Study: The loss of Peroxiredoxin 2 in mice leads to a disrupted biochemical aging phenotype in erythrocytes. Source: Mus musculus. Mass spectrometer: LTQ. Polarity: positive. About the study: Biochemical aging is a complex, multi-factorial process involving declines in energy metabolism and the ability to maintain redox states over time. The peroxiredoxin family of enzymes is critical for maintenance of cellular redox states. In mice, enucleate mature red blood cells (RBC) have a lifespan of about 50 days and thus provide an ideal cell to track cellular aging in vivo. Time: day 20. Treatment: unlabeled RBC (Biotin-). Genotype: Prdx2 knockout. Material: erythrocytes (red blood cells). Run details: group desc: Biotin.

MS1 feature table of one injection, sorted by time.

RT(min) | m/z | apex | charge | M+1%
5.50 | 656.2 | 4.1e4 | - | -
5.50 | 527.3 | 3.5e4 | - | -
5.50 | 269.2 | 3.3e4 | - | -
5.50 | 695.5 | 3.1e4 | - | -
5.50 | 231.1 | 2.4e4 | - | -
5.50 | 104.2 | 2.3e4 | - | -
5.50 | 571.4 | 1.8e4 | - | -
5.50 | 249.4 | 1.7e4 | - | -
5.50 | 303.2 | 7.9e4 | - | -
5.50 | 604.3 | 4.8e4 | - | -
5.50 | 610.0 | 3.7e4 | - | -
5.50 | 843.7 | 3.6e4 | 1 | 77
5.50 | 514.1 | 3.1e4 | - | -
5.50 | 149.1 | 2.2e4 | - | -
5.51 | 823.4 | 8.4e4 | - | -
5.51 | 818.5 | 8.3e4 | - | -
5.51 | 801.3 | 6.0e4 | 1 | 74
5.51 | 560.3 | 5.8e4 | - | -
5.51 | 404.1 | 5.5e4 | - | -
5.51 | 821.2 | 5.3e4 | - | -
5.51 | 807.0 | 5.3e4 | - | -
5.51 | 784.5 | 4.8e4 | - | -
5.51 | 408.4 | 4.6e4 | - | -
5.51 | 608.4 | 3.5e4 | - | -
5.51 | 849.4 | 2.8e4 | - | -
5.51 | 786.6 | 2.6e4 | - | -
5.51 | 693.6 | 2.2e4 | - | -
5.51 | 226.1 | 1.8e4 | - | -
5.52 | 516.2 | 7.0e4 | - | -
5.52 | 204.2 | 6.9e4 | - | -
5.52 | 778.0 | 4.9e4 | - | -
5.52 | 223.1 | 4.7e4 | - | -
5.52 | 196.0 | 4.2e4 | - | -
5.52 | 623.3 | 4.1e4 | - | -
5.52 | 176.2 | 2.3e4 | - | -
5.52 | 368.3 | 6.3e4 | - | -
5.52 | 762.0 | 5.9e4 | - | -
5.52 | 787.6 | 4.2e4 | - | -
5.52 | 903.9 | 4.0e4 | - | -
5.52 | 207.1 | 3.9e4 | - | -
5.52 | 212.1 | 3.7e4 | - | -
5.52 | 206.2 | 3.7e4 | - | -
5.52 | 708.2 | 3.3e4 | - | -
5.52 | 577.5 | 2.7e4 | - | -
5.52 | 738.5 | 2.7e4 | - | -
5.52 | 494.3 | 2.5e4 | - | -
5.53 | 165.0 | 7.2e4 | - | -
5.53 | 850.1 | 4.2e4 | - | -
5.53 | 511.7 | 3.4e4 | - | -
5.53 | 580.2 | 3.0e4 | - | -
5.53 | 644.3 | 2.3e4 | - | -
5.53 | 676.6 | 2.1e4 | - | -
5.53 | 652.3 | 2.0e4 | - | -
5.54 | 790.2 | 8.9e4 | 1 | 68
5.54 | 410.5 | 8.3e4 | - | -
5.54 | 594.3 | 6.8e4 | 1 | 33
5.54 | 432.4 | 6.1e4 | - | -
5.54 | 622.2 | 5.6e4 | - | -
5.54 | 760.6 | 4.7e4 | - | -
5.54 | 311.3 | 4.0e4 | - | -
5.54 | 668.4 | 3.9e4 | - | -
5.54 | 741.4 | 3.7e4 | - | -
5.54 | 605.5 | 3.4e4 | - | -
5.54 | 842.4 | 3.2e4 | - | -
5.54 | 858.6 | 3.2e4 | - | -
5.54 | 537.5 | 2.8e4 | - | -
5.54 | 574.4 | 2.7e4 | - | -
5.54 | 572.3 | 2.7e4 | - | -
5.54 | 844.4 | 2.7e4 | - | -
5.54 | 798.4 | 2.4e4 | - | -
5.54 | 317.5 | 2.2e4 | - | -
5.54 | 861.5 | 2.0e4 | - | -
5.54 | 880.6 | 1.9e4 | - | -
5.54 | 466.1 | 8.6e4 | 1 | 44
5.54 | 794.5 | 8.5e4 | 1 | 57
5.54 | 688.6 | 8.3e4 | 1 | 41
5.54 | 335.2 | 7.6e4 | - | -
5.54 | 854.4 | 7.6e4 | 1 | 38
5.54 | 840.4 | 6.8e4 | - | -
5.54 | 378.4 | 6.2e4 | - | -
5.54 | 471.5 | 6.1e4 | - | -
5.54 | 533.3 | 5.6e4 | - | -
5.54 | 648.0 | 5.0e4 | - | -
5.54 | 796.7 | 4.9e4 | - | -
5.54 | 888.0 | 4.9e4 | - | -
5.54 | 700.4 | 4.5e4 | 1 | 53
5.54 | 621.6 | 4.3e4 | - | -
5.54 | 711.6 | 4.2e4 | - | -
5.54 | 752.4 | 4.1e4 | - | -
5.54 | 827.8 | 3.7e4 | - | -
5.54 | 561.4 | 3.7e4 | - | -
5.54 | 764.2 | 3.6e4 | - | -
5.54 | 778.9 | 3.6e4 | - | -
5.54 | 877.5 | 3.4e4 | - | -
5.54 | 863.9 | 3.4e4 | - | -
5.54 | 740.3 | 3.3e4 | - | -
5.54 | 902.9 | 2.8e4 | - | -
5.54 | 739.3 | 2.7e4 | - | -
5.54 | 716.0 | 2.7e4 | - | -
5.54 | 728.0 | 2.7e4 | - | -
5.54 | 373.3 | 2.6e4 | - | -
5.54 | 253.1 | 2.6e4 | - | -
5.54 | 275.3 | 2.4e4 | - | -
5.54 | 692.3 | 2.3e4 | - | -
5.54 | 241.1 | 2.3e4 | - | -
5.54 | 771.7 | 2.2e4 | - | -
5.54 | 493.7 | 1.7e4 | - | -
5.54 | 118.2 | 1.5e4 | - | -
5.55 | 888.4 | 8.2e4 | 1 | 49
5.55 | 453.4 | 8.1e4 | - | -
5.55 | 468.3 | 7.6e4 | - | -
5.55 | 586.1 | 7.5e4 | - | -
5.55 | 462.2 | 6.6e4 | - | -
5.55 | 755.8 | 6.5e4 | - | -
5.55 | 856.6 | 6.1e4 | 1 | 56
5.55 | 244.3 | 5.7e4 | - | -
5.55 | 705.9 | 5.2e4 | - | -
5.55 | 820.4 | 5.0e4 | - | -
5.55 | 698.0 | 5.0e4 | 1 | 62
5.55 | 838.5 | 5.0e4 | - | -
5.55 | 817.5 | 4.9e4 | - | -
5.55 | 331.3 | 4.9e4 | - | -
5.55 | 702.7 | 4.7e4 | - | -
5.55 | 800.3 | 4.6e4 | - | -
5.55 | 534.3 | 4.5e4 | - | -
5.55 | 829.4 | 4.4e4 | - | -
5.55 | 379.4 | 4.1e4 | - | -
5.55 | 798.8 | 3.9e4 | - | -
5.55 | 342.2 | 3.9e4 | - | -
5.55 | 746.7 | 3.9e4 | 1 | 41
5.55 | 892.0 | 3.8e4 | - | -
5.55 | 666.6 | 3.7e4 | - | -
5.55 | 690.5 | 3.7e4 | - | -
5.55 | 742.3 | 3.6e4 | - | -
5.55 | 670.3 | 3.5e4 | - | -
5.55 | 638.7 | 3.5e4 | - | -
5.55 | 644.6 | 3.5e4 | - | -
5.55 | 388.2 | 3.2e4 | - | -
5.55 | 635.4 | 3.1e4 | - | -
5.55 | 763.6 | 3.1e4 | - | -
5.55 | 513.4 | 3.0e4 | - | -
5.55 | 744.5 | 2.9e4 | - | -
5.55 | 672.6 | 2.9e4 | - | -
5.55 | 843.1 | 2.9e4 | - | -
5.55 | 902.3 | 2.8e4 | - | -
5.55 | 782.1 | 2.7e4 | - | -
5.55 | 924.4 | 2.7e4 | - | -
5.55 | 451.0 | 2.5e4 | - | -
5.55 | 754.7 | 2.4e4 | - | -
5.55 | 659.4 | 2.3e4 | - | -
5.55 | 261.2 | 2.2e4 | - | -
5.55 | 267.3 | 2.0e4 | - | -
5.55 | 158.2 | 1.8e4 | - | -
5.55 | 607.8 | 1.7e4 | - | -
5.55 | 385.3 | 7.8e4 | - | -
5.55 | 429.4 | 7.7e4 | - | -
5.55 | 424.2 | 6.1e4 | - | -
5.55 | 473.4 | 4.7e4 | - | -
5.55 | 305.3 | 3.8e4 | - | -
5.55 | 578.2 | 3.8e4 | - | -
5.55 | 809.6 | 3.4e4 | - | -
5.55 | 369.2 | 3.3e4 | - | -
5.55 | 849.9 | 3.1e4 | - | -
5.55 | 671.3 | 2.8e4 | - | -
5.55 | 490.1 | 2.8e4 | - | -
5.55 | 242.2 | 2.6e4 | - | -
5.55 | 564.3 | 2.5e4 | - | -
5.55 | 514.3 | 2.3e4 | - | -
5.55 | 719.8 | 1.8e4 | - | -
5.55 | 254.2 | 1.8e4 | - | -
5.56 | 292.2 | 8.5e4 | 1 | 24
5.56 | 341.2 | 8.0e4 | - | -
5.56 | 328.1 | 7.8e4 | - | -
5.56 | 810.5 | 5.9e4 | - | -
5.56 | 337.3 | 5.3e4 | - | -
5.56 | 876.5 | 3.7e4 | - | -
5.56 | 133.1 | 3.1e4 | - | -
5.56 | 637.7 | 2.7e4 | - | -
5.56 | 492.2 | 2.6e4 | - | -
5.56 | 618.3 | 2.4e4 | - | -
5.56 | 773.8 | 2.0e4 | - | -
5.56 | 779.4 | 2.0e4 | - | -
5.57 | 558.2 | 7.2e4 | - | -
5.57 | 483.3 | 6.4e4 | - | -
5.57 | 870.3 | 5.9e4 | 1 | 71
5.57 | 864.6 | 5.1e4 | 1 | 46
5.57 | 486.2 | 4.4e4 | - | -
5.57 | 506.2 | 3.7e4 | - | -
5.57 | 869.5 | 3.7e4 | - | -
5.57 | 487.2 | 3.4e4 | - | -
5.57 | 460.4 | 2.3e4 | - | -
5.57 | 658.6 | 2.3e4 | - | -
5.57 | 767.0 | 2.1e4 | - | -
5.57 | 263.3 | 1.6e4 | - | -
5.57 | 143.2 | 1.4e4 | - | -
5.57 | 616.4 | 1.4e4 | - | -
5.57 | 698.4 | 4.6e4 | - | -
5.57 | 508.1 | 4.4e4 | - | -
5.57 | 351.3 | 3.8e4 | - | -
5.57 | 298.2 | 3.8e4 | - | -
